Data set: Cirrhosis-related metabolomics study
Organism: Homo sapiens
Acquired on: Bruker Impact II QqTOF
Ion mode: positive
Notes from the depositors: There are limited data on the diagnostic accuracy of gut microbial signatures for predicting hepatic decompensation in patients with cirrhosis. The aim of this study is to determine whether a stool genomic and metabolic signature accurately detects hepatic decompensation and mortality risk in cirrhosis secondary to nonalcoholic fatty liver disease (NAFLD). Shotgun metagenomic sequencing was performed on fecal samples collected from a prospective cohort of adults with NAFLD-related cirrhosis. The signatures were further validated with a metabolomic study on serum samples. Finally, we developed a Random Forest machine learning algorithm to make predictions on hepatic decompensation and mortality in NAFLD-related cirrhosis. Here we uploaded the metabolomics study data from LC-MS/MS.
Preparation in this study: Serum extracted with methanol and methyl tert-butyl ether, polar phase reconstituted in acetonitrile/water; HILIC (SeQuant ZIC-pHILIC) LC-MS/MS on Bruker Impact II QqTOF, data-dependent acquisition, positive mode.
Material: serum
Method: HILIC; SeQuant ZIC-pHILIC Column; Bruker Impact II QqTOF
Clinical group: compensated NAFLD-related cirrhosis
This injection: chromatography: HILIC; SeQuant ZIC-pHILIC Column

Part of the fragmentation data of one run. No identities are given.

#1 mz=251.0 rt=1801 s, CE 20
<peaks>
197.0 ... 67
224.0 ... 100
242.0 ... 84
251.0 ... 53
</peaks>

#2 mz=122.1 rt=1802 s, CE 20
<peaks>
122.1 ... 100
</peaks>

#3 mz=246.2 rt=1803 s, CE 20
<peaks>
246.2 ... 100
</peaks>

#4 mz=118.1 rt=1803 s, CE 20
<peaks>
72.1 ... 100
</peaks>

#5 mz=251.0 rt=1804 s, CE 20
<peaks>
197.0 ... 100
224.0 ... 87
242.0 ... 97
251.0 ... 58
</peaks>

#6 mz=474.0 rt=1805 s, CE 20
<peaks>
474.0 ... 100
</peaks>

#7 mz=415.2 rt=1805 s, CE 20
<peaks>
119.1 ... 100
</peaks>

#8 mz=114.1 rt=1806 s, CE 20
<peaks>
70.1 ... 100
</peaks>

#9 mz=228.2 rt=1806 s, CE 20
<peaks>
67.1 ... 28
95.1 ... 100
109.1 ... 48
175.2 ... 30
</peaks>

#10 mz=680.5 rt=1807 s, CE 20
<peaks>
607.4 ... 21
608.4 ... 14
663.5 ... 100
664.5 ... 62
665.5 ... 14
</peaks>

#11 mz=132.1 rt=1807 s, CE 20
<peaks>
73.1 ... 86
86.1 ... 100
89.1 ... 69
</peaks>

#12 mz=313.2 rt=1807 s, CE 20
<peaks>
91.1 ... 100
149.0 ... 29
</peaks>

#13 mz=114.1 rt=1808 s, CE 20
<peaks>
70.1 ... 100
</peaks>

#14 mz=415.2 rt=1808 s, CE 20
<peaks>
119.1 ... 100
</peaks>

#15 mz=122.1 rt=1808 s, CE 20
<peaks>
122.1 ... 100
</peaks>

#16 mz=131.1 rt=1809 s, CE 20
<peaks>
73.1 ... 68
86.1 ... 100
131.1 ... 59
</peaks>

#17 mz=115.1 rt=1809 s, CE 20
<peaks>
70.1 ... 87
72.1 ... 100
</peaks>

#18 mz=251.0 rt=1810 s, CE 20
<peaks>
197.0 ... 47
224.0 ... 99
242.0 ... 100
251.0 ... 50
</peaks>

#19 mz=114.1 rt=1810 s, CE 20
<peaks>
70.1 ... 86
114.1 ... 100
</peaks>

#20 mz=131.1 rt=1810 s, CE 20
<peaks>
73.1 ... 98
86.1 ... 100
131.1 ... 70
</peaks>

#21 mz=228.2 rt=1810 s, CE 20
<peaks>
67.1 ... 68
95.1 ... 100
109.1 ... 87
175.2 ... 66
</peaks>

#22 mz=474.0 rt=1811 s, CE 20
<peaks>
474.0 ... 100
</peaks>

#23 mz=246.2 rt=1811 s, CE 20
<peaks>
246.2 ... 100
</peaks>

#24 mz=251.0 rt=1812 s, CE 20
<peaks>
197.0 ... 66
224.0 ... 100
242.0 ... 100
251.0 ... 85
</peaks>

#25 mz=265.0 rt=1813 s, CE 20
<peaks>
224.0 ... 61
242.0 ... 50
251.0 ... 100
252.0 ... 24
</peaks>

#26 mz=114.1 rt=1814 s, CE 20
<peaks>
70.1 ... 100
</peaks>

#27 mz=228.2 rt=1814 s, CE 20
<peaks>
67.1 ... 61
81.1 ... 41
83.1 ... 48
95.1 ... 100
109.1 ... 56
</peaks>

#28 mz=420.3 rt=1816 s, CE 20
<peaks>
171.1 ... 100
</peaks>

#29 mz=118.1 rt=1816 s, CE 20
<peaks>
72.1 ... 100
</peaks>

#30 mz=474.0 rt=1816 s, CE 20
<peaks>
465.0 ... 81
474.0 ... 100
</peaks>

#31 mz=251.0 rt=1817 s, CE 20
<peaks>
197.0 ... 77
224.0 ... 82
242.0 ... 100
251.0 ... 58
</peaks>

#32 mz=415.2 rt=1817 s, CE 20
<peaks>
119.1 ... 100
</peaks>

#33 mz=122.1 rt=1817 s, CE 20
<peaks>
122.1 ... 100
</peaks>

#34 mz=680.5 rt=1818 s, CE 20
<peaks>
607.4 ... 22
608.4 ... 11
663.5 ... 100
664.5 ... 32
665.5 ... 11
</peaks>

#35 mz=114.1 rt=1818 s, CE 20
<peaks>
70.1 ... 84
114.1 ... 100
</peaks>

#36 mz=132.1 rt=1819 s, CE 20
<peaks>
73.1 ... 61
86.1 ... 100
</peaks>

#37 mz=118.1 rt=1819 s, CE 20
<peaks>
72.1 ... 100
</peaks>

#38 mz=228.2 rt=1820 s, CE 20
<peaks>
67.1 ... 60
81.1 ... 55
83.1 ... 49
95.1 ... 100
</peaks>

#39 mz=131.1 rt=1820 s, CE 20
<peaks>
86.1 ... 100
</peaks>

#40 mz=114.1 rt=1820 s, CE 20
<peaks>
70.1 ... 100
114.1 ... 57
</peaks>

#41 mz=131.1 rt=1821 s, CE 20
<peaks>
84.1 ... 38
86.1 ... 100
</peaks>

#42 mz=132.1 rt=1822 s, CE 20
<peaks>
86.1 ... 100
89.1 ... 32
</peaks>

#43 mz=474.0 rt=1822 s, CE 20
<peaks>
465.0 ... 100
474.0 ... 66
</peaks>

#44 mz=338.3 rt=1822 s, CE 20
<peaks>
90.1 ... 100
338.3 ... 87
</peaks>

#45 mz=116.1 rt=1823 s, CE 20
<peaks>
70.1 ... 38
72.1 ... 100
</peaks>

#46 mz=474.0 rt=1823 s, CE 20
<peaks>
465.0 ... 82
474.0 ... 100
</peaks>

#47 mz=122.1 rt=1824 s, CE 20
<peaks>
122.1 ... 100
</peaks>

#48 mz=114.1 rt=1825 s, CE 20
<peaks>
70.1 ... 76
114.1 ... 100
</peaks>

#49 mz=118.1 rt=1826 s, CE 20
<peaks>
72.1 ... 100
</peaks>

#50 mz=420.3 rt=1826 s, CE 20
<peaks>
171.1 ... 100
</peaks>

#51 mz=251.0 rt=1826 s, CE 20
<peaks>
197.0 ... 58
224.0 ... 100
242.0 ... 57
251.0 ... 60
</peaks>
